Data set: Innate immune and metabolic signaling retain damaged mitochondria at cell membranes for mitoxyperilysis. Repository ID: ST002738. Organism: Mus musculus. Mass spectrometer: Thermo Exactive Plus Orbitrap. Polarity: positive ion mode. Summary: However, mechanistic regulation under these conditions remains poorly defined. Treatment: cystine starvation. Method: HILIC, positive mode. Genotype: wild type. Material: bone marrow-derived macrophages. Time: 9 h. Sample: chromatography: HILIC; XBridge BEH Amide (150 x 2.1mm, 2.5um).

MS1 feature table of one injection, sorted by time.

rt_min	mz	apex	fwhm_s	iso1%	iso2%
17.96	515.4669	1.1e6	70	38	-
17.96	674.0316	9.5e5	9	-	-
17.96	660.4789	6.8e5	13	54	-
17.96	291.9538	6.3e5	13	-	-
17.96	778.0161	6.1e5	7	-	-
17.96	783.4824	5.2e5	16	49	-
17.96	652.0505	5.1e5	9	-	-
17.96	743.0252	4.2e5	11	-	-
17.96	621.9866	3.1e5	13	-	-
17.96	679.4292	2.9e5	27	-	-
17.96	537.9631	2.7e5	9	-	-
17.96	62.9817	2.6e5	18	-	-
18.00	806.0351	2.6e6	16	23	-
18.00	232.0163	2.4e6	13	-	-
18.00	888.0377	1.7e6	16	26	-
18.00	473.9634	1.1e6	52	-	-
18.00	262.0767	1.1e6	9	-	-
18.00	344.0793	8.9e5	9	-	-
18.00	106.0497	8.7e5	16	-	-
18.00	638.9708	8.6e5	25	-	-
18.00	619.4775	8.5e5	13	-	-
18.00	742.4818	8.0e5	13	-	-
18.00	865.5262	7.3e5	18	-	-
18.00	701.4795	6.7e5	16	-	-
18.00	537.4762	6.0e5	13	-	-
18.00	723.9494	4.9e5	11	-	-
18.00	359.0402	4.6e5	9	-	-
18.00	159.9955	4.5e5	16	-	-
18.00	373.9564	4.3e5	13	-	-
18.00	843.4334	2.7e5	16	-	-
18.00	738.8652	2.2e5	18	-	-
18.04	720.4728	1.3e6	31	-	-
18.04	824.5261	1.0e6	18	52	-
18.04	578.4769	9.7e5	16	-	-
18.04	632.1711	6.7e5	20	-	-
18.04	269.1146	6.0e5	9	-	-
18.04	556.9684	5.8e5	61	-	-
18.04	268.8831	5.2e5	18	-	-
18.04	761.9738	4.2e5	67	-	-
18.04	865.4850	3.7e5	16	-	-
18.04	866.0275	3.3e5	16	-	-
18.04	805.9518	2.6e5	13	-	-
18.07	588.0381	3.1e6	9	-	-
18.07	670.0407	3.0e6	9	20	-
18.07	506.0355	2.3e6	9	-	-
18.07	752.0417	1.4e6	9	-	-
18.07	282.1780	1.4e6	16	-	-
18.07	304.1599	1.3e6	18	-	-
18.07	783.5238	8.9e5	16	52	-
18.07	834.0460	7.2e5	9	-	-
18.07	216.0627	7.2e5	9	-	-
18.07	550.1694	5.8e5	16	-	-
18.07	265.0902	3.2e5	11	-	-
18.07	90.6390	2.4e5	25	-	-
18.07	796.1760	2.4e5	14	-	-
18.11	260.1961	2.0e6	16	16	-
18.11	386.1627	1.1e6	18	-	-
18.11	468.1658	1.0e6	20	-	-
18.11	160.1330	5.7e5	9	-	-
18.11	714.1731	4.9e5	16	-	-
18.11	795.0073	3.0e5	16	-	-
18.11	491.9657	2.3e5	61	-	-
18.15	341.0297	2.3e6	20	-	-
18.15	587.0387	1.2e6	20	-	-
18.15	423.0328	9.3e5	18	-	-
18.15	259.0270	9.1e5	16	-	-
18.15	659.1170	6.0e5	9	-	-
18.15	681.0970	5.3e5	9	-	-
18.15	751.0426	5.0e5	16	-	-
18.15	609.0443	3.8e5	9	-	-
18.15	833.0466	3.1e5	22	-	-
18.15	650.0440	2.6e5	9	-	-
18.15	836.0072	2.5e5	47	-	-
18.15	748.9497	2.4e5	16	-	-
18.19	505.0362	1.2e6	16	-	-
18.19	669.0417	7.0e5	14	-	-
18.19	264.1678	4.8e5	14	-	-
18.19	155.0425	3.9e5	16	-	-
18.19	86.0963	3.6e5	9	-	-
18.19	639.0126	3.5e5	20	-	-
18.19	515.9271	3.3e5	31	-	-
18.19	198.0847	3.2e5	9	-	-
18.19	384.0718	3.0e5	14	-	-
18.19	84.1234	2.4e5	47	-	-
18.19	653.2949	2.4e5	11	-	-
18.22	248.0611	9.7e5	9	-	-
18.22	412.0668	5.9e5	7	-	-
18.22	226.0795	4.7e5	11	-	-
18.22	527.3295	4.0e5	11	-	-
18.22	571.2925	3.9e5	11	-	-
18.22	306.1584	3.5e5	9	-	-
18.22	756.0283	2.6e5	11	-	-
18.26	220.0665	5.1e5	9	-	-
18.26	235.0297	3.7e5	9	-	-
18.26	346.0400	3.5e5	14	-	-
18.30	749.9756	2.6e6	11	21	-
18.30	790.9775	2.2e6	11	50	-
18.30	872.9793	1.5e6	9	22	-
18.30	831.9790	1.4e6	11	-	-
18.30	654.9885	1.1e6	11	-	-
18.30	545.4729	7.0e5	9	-	-
18.30	736.9905	6.8e5	11	-	-
18.30	279.0553	6.2e5	14	-	-
18.30	375.2049	5.9e5	13	-	-
18.30	747.1795	5.4e5	16	-	-
18.30	301.0375	4.1e5	9	-	-
18.30	583.1751	4.1e5	14	-	-
18.30	718.9917	3.9e5	11	-	-
18.30	831.9383	3.5e5	11	-	-
18.30	665.1778	3.5e5	9	-	-
18.30	596.4741	3.0e5	11	-	-
18.30	419.1692	2.7e5	14	-	-
18.34	738.9395	3.0e6	11	-	-
18.34	142.9384	2.9e6	7	-	-
18.34	544.9714	2.5e6	11	-	-
18.34	820.9421	2.3e6	11	-	-
18.34	586.4738	1.5e6	9	-	-
18.34	627.4745	1.4e6	11	-	-
18.34	633.0060	1.1e6	11	-	-
18.34	709.4771	9.9e5	9	-	-
18.34	611.0241	9.8e5	11	-	-
18.34	708.0781	9.2e5	9	-	-
18.34	750.4776	9.2e5	14	60	-
18.34	686.0958	7.6e5	9	-	-
18.34	626.9317	6.3e5	16	-	-
18.34	501.1724	5.8e5	16	-	-
18.34	257.0737	5.2e5	9	-	-
18.34	589.0435	4.8e5	11	-	-
18.34	629.0487	4.0e5	9	-	-
18.34	547.0471	3.4e5	9	-	-
18.34	397.1872	3.1e5	13	-	-
18.34	472.0073	3.1e5	14	-	-
18.34	829.1831	2.9e5	9	-	-
18.34	139.0025	2.6e5	16	-	-
18.34	404.2348	2.2e5	18	-	-
18.37	408.0281	1.8e6	14	18	-
18.37	430.0102	1.6e6	14	-	-
18.37	123.0552	1.5e6	11	-	-
18.37	512.0136	9.6e5	14	-	-
18.37	606.5038	5.8e5	11	37	-
18.37	647.5041	5.8e5	20	-	-
18.37	285.0549	5.5e5	9	-	-
18.37	364.0641	5.5e5	14	-	-
18.37	318.1503	5.1e5	14	-	-
18.37	729.5072	4.4e5	16	-	-
18.37	565.5021	3.8e5	14	-	-
18.37	91.6219	3.3e5	25	-	-
18.37	354.0080	2.7e5	23	-	-
18.37	554.0098	2.7e5	11	-	-
18.37	451.9921	2.6e5	11	-	-
18.37	450.0254	2.2e5	11	-	-
18.41	365.1043	3.1e6	18	13	-
18.41	386.0462	1.3e6	11	-	-
18.41	274.1866	9.3e5	11	-	-
18.41	615.9971	7.9e5	14	-	-
18.41	533.9956	7.1e5	14	-	-
18.41	697.9995	5.6e5	16	-	-
18.41	296.1684	5.4e5	11	-	-
18.41	780.0017	5.1e5	14	-	-
18.41	770.5074	4.9e5	11	-	-
18.41	400.1532	4.8e5	16	-	-
18.41	482.1569	3.9e5	9	-	-
18.41	862.0039	3.8e5	16	-	-
18.41	176.0405	2.2e5	9	-	-
18.45	237.9959	1.7e6	7	-	-
18.45	463.9760	1.6e6	7	-	-
18.45	136.0480	1.1e6	11	-	-
18.45	709.9825	1.1e6	9	-	-
18.45	259.9778	1.1e6	7	-	-
18.45	216.0141	9.8e5	7	-	-
18.45	627.9806	9.0e5	9	-	-
18.45	694.4970	9.0e5	7	-	-
18.45	359.9907	9.0e5	9	-	-
18.45	299.9700	9.0e5	9	-	-
18.45	776.4993	8.8e5	7	-	-
18.45	612.4944	8.0e5	9	34	-
18.45	571.4939	7.4e5	11	-	-
18.45	791.9839	6.7e5	16	-	-
18.45	545.9796	6.6e5	9	-	-
18.45	817.5017	6.5e5	7	-	-
18.45	653.4964	5.6e5	16	-	-
18.45	277.9880	4.6e5	7	-	-
18.45	271.0768	4.4e5	9	-	-
18.45	249.0950	3.8e5	9	-	-
18.45	811.5094	3.5e5	14	-	-
18.45	353.0798	3.5e5	11	-	-
18.45	435.0830	3.2e5	9	-	-
18.45	872.4937	2.6e5	50	-	-
18.52	608.9898	4.1e5	9	-	-
18.52	795.0066	2.9e5	27	-	-
18.52	447.0191	2.5e5	23	-	-
18.56	707.9862	6.6e5	25	33	-
18.56	638.5118	6.0e5	59	-	-
18.56	649.9912	4.1e5	11	-	-
18.56	283.0135	4.1e5	61	-	-
18.56	507.2204	3.8e5	16	-	-
18.56	762.5166	3.4e5	16	-	-
18.56	90.6390	2.8e5	61	-	-
18.56	872.9936	2.7e5	11	-	-
18.60	584.9821	1.4e6	50	-	-
18.60	636.9736	8.3e5	47	39	-
18.60	666.9846	7.1e5	43	-	-
18.60	830.9910	6.7e5	36	-	-
18.60	455.2279	5.2e5	11	-	-
18.60	841.9782	3.5e5	20	-	-
18.60	304.9999	3.2e5	9	-	-
18.60	877.0091	2.6e5	16	-	-
18.60	72.0807	2.4e5	18	-	-
18.64	656.9471	5.8e5	63	-	-
18.64	677.9744	5.8e5	50	-	-
18.64	678.0133	3.6e5	9	-	-
18.64	575.9474	2.8e5	18	-	-
18.67	582.9937	1.1e6	176	-	-
18.67	346.0399	1.1e6	9	-	-
18.67	513.0123	7.5e5	7	-	-
18.67	368.0218	6.5e5	9	-	-
18.67	625.9830	6.4e5	54	-	-
18.67	554.9712	5.9e5	16	-	-
18.67	513.1266	4.5e5	54	-	-
18.67	690.9905	3.2e5	11	-	-
18.67	708.4879	3.2e5	9	69	-
18.67	689.0051	3.0e5	20	-	-
18.67	84.1234	2.9e5	20	-	-
18.67	800.9794	2.8e5	14	-	-
18.71	353.0044	2.1e6	187	-	-
18.71	234.0455	9.7e5	9	-	-
18.71	595.9734	7.9e5	70	62	-
18.71	212.0638	7.7e5	9	-	-
18.71	748.9867	7.3e5	27	-	-
18.71	536.1539	6.8e5	11	-	-
18.71	398.0512	6.5e5	9	-	-
18.71	562.0569	6.1e5	9	-	-
18.71	759.9769	4.2e5	20	-	-
18.71	544.4829	3.3e5	34	-	-
18.71	480.0547	3.3e5	9	-	-
18.71	831.4926	3.0e5	36	-	-
18.71	782.1600	2.4e5	11	-	-
18.71	678.4753	2.3e5	52	-	-
18.71	432.7668	2.2e5	56	-	-
18.75	74.0963	2.2e6	81	-	-
18.75	246.1805	1.9e6	14	13	-
18.75	101.0960	1.9e6	47	-	-
18.75	290.1441	1.4e6	14	-	-
18.75	372.1471	1.2e6	14	-	-
18.75	454.1503	1.2e6	14	28	-
18.75	268.1625	1.2e6	11	-	-
18.75	618.1554	9.9e5	14	19	-
18.75	700.1578	7.7e5	14	46	-
18.75	789.9896	7.0e5	36	31	-
18.75	585.4835	5.6e5	41	-	-
18.75	229.1582	3.1e5	14	-	-
18.75	358.9605	3.1e5	14	-	-
18.75	417.9796	2.5e5	9	-	-
18.75	123.0027	2.3e5	34	-	-
18.79	524.9623	1.9e6	27	13	-
18.79	442.9588	1.8e6	59	-	-
18.79	606.9648	1.1e6	48	26	-
18.79	688.9667	9.8e5	27	30	-
18.79	269.1153	7.5e5	54	-	-
18.79	770.9684	7.4e5	32	33	-
18.79	272.0051	5.2e5	185	-	-
18.79	852.9714	5.0e5	14	-	-
18.79	105.0209	4.1e5	54	-	-
18.79	98.5119	3.4e5	27	-	-
18.79	173.9846	3.4e5	23	-	-
18.79	255.9856	2.5e5	23	-	-
18.82	492.2403	3.4e5	9	-	-
18.82	749.4880	3.0e5	38	-	-
18.82	626.4846	3.0e5	79	-	-
18.86	543.9817	7.7e5	41	-	-
18.86	718.9755	4.2e5	36	-	-
18.86	84.1235	2.5e5	32	-	-
18.86	513.9708	2.4e5	11	-	-
18.90	387.1239	9.6e5	14	-	-
18.90	551.1306	6.2e5	14	-	-
18.90	715.1345	4.9e5	11	35	-
18.90	187.0632	3.1e5	32	-	-
18.90	797.1370	2.7e5	11	-	-
18.90	448.9778	2.5e5	38	-	-
18.90	308.1207	2.3e5	27	-	-
18.90	573.9682	2.2e5	36	-	-
18.94	469.1272	1.3e6	11	25	-
18.94	633.1323	7.6e5	16	-	-
18.94	538.9684	6.9e5	45	-	-
18.94	365.1421	5.9e5	16	-	-
18.94	343.1600	5.3e5	14	-	-
18.94	667.4872	3.6e5	25	-	-
18.94	304.9999	2.8e5	14	-	-
18.94	866.9769	2.4e5	50	-	-
18.97	567.9882	4.3e5	50	-	-
19.01	268.8813	8.0e5	117	-	-
19.01	646.9854	4.5e5	7	-	-
19.01	784.9743	3.9e5	57	-	-
19.01	526.9875	3.6e5	32	-	-
19.01	186.9278	3.3e5	68	-	-
19.05	268.9522	4.9e5	45	-	-
19.05	104.9638	4.7e5	63	-	-
19.05	269.0467	3.0e5	20	-	-
19.05	344.2136	2.7e5	165	-	-
19.05	684.0056	2.4e5	7	-	-
19.09	353.0921	1.0e6	16	8	-
19.09	435.0953	6.1e5	14	-	-
19.09	620.9699	5.2e5	47	-	-
19.09	517.0984	4.2e5	14	-	-
19.09	763.1049	3.6e5	11	-	-
19.09	412.1056	2.8e5	25	-	-
19.13	331.1102	1.7e6	18	14	-
19.13	284.9714	8.2e5	71	-	-
19.13	309.1283	5.1e5	18	-	-
19.13	402.1325	4.5e5	11	-	-
19.13	702.9719	4.4e5	61	-	-
19.13	298.1478	4.2e5	14	-	-
19.13	599.1010	3.4e5	14	-	-
19.13	320.1296	2.7e5	11	-	-
19.13	164.1389	2.5e5	63	-	-
19.13	681.1028	2.5e5	9	-	-
19.13	621.0823	2.2e5	9	-	-
19.16	276.1659	8.8e5	16	-	-
19.16	251.0317	5.2e5	80	-	-
19.16	484.1362	2.6e5	11	-	-
19.16	494.1090	2.4e5	7	-	-
19.20	374.9616	7.1e5	43	-	-
19.20	750.4103	5.0e5	11	132	-
19.20	246.1804	3.1e5	16	-	-
19.20	364.0458	2.4e5	34	-	-
19.24	292.9587	1.4e6	73	-	-
19.24	743.0840	6.2e5	18	89	-
19.24	757.7365	3.9e5	14	105	-
19.24	765.3988	3.4e5	9	-	-
19.24	366.9743	2.7e5	41	-	-
19.24	552.8795	2.3e5	27	-	-
19.24	525.9655	2.2e5	27	-	-
19.28	221.9874	1.0e6	34	-	-
19.28	226.9874	9.8e5	66	-	-
19.28	456.9648	5.9e5	54	-	-
19.28	546.2023	5.1e5	14	-	-
19.28	650.1858	4.9e5	9	-	-
19.28	566.4962	4.5e5	23	-	-
19.28	677.3751	4.3e5	9	-	-
19.28	105.0203	4.3e5	23	-	-
19.28	227.1135	4.3e5	11	-	-
19.28	249.0950	4.1e5	11	-	-
19.28	204.0864	4.1e5	25	-	-
19.28	271.0769	3.7e5	14	-	-
19.28	359.9590	3.0e5	59	-	-
19.28	700.9913	2.9e5	23	-	-
19.28	771.5020	2.9e5	16	-	-
19.28	165.1394	2.7e5	98	-	-
19.28	271.9722	2.6e5	73	-	-
19.28	672.1680	2.3e5	14	-	-
19.28	688.3659	2.2e5	7	-	-
19.28	329.9387	2.2e5	18	-	-
19.31	781.9904	1.2e6	23	-	-
19.31	385.9929	4.0e5	30	-	-
19.31	566.4544	3.3e5	23	-	-
19.31	607.4560	3.1e5	18	-	-
19.31	454.9838	2.9e5	25	-	-
19.31	187.0619	2.8e5	29	-	-
19.31	388.8728	2.6e5	50	-	-
19.31	677.9220	2.4e5	30	-	-
19.31	470.8761	2.3e5	18	-	-
19.31	525.4955	2.2e5	14	-	-
19.35	535.9839	2.4e6	25	11	-
19.35	617.9853	1.8e6	23	14	-
19.35	120.9660	1.5e6	14	-	-
19.35	863.9929	5.6e5	23	-	-
19.35	349.9118	2.9e5	37	-	-
19.35	689.4576	2.8e5	14	-	-
19.35	648.4570	2.7e5	20	-	-
19.35	280.9533	2.3e5	74	-	-
19.35	782.7414	2.2e5	9	-	-
19.39	289.1611	1.5e6	14	11	-
19.39	270.1416	1.2e6	14	12	-
19.39	374.1263	9.7e5	14	-	-
19.39	311.1429	6.8e5	11	-	-
19.39	303.9899	6.8e5	27	-	-
19.39	200.0056	6.1e5	37	-	-
19.39	333.1247	5.4e5	11	-	-
19.39	648.4988	5.3e5	18	-	-
19.39	415.1277	4.4e5	11	-	-
19.39	538.1331	4.3e5	11	-	-
19.39	620.1346	4.3e5	11	-	-
19.39	549.9997	2.5e5	30	-	-
19.39	702.1368	2.4e5	14	-	-
19.43	142.0263	2.6e6	16	-	-
19.43	248.1598	2.3e6	14	12	-
19.43	292.1234	9.3e5	11	-	-
19.43	456.1295	4.7e5	14	-	-
19.43	268.8833	4.1e5	20	-	-
19.43	467.9961	3.2e5	32	-	-
19.43	156.0418	2.5e5	37	-	-
19.47	360.9558	3.1e6	41	8	8
19.47	699.9878	1.4e6	23	-	-
19.47	196.9505	8.0e5	56	-	-
19.47	607.4979	5.2e5	20	48	-
19.47	431.9149	4.5e5	30	-	-
19.47	370.0512	4.3e5	95	-	-
19.47	306.8699	2.7e5	36	-	-
19.47	409.9330	2.2e5	32	-	-
19.47	276.9577	2.2e5	46	-	-
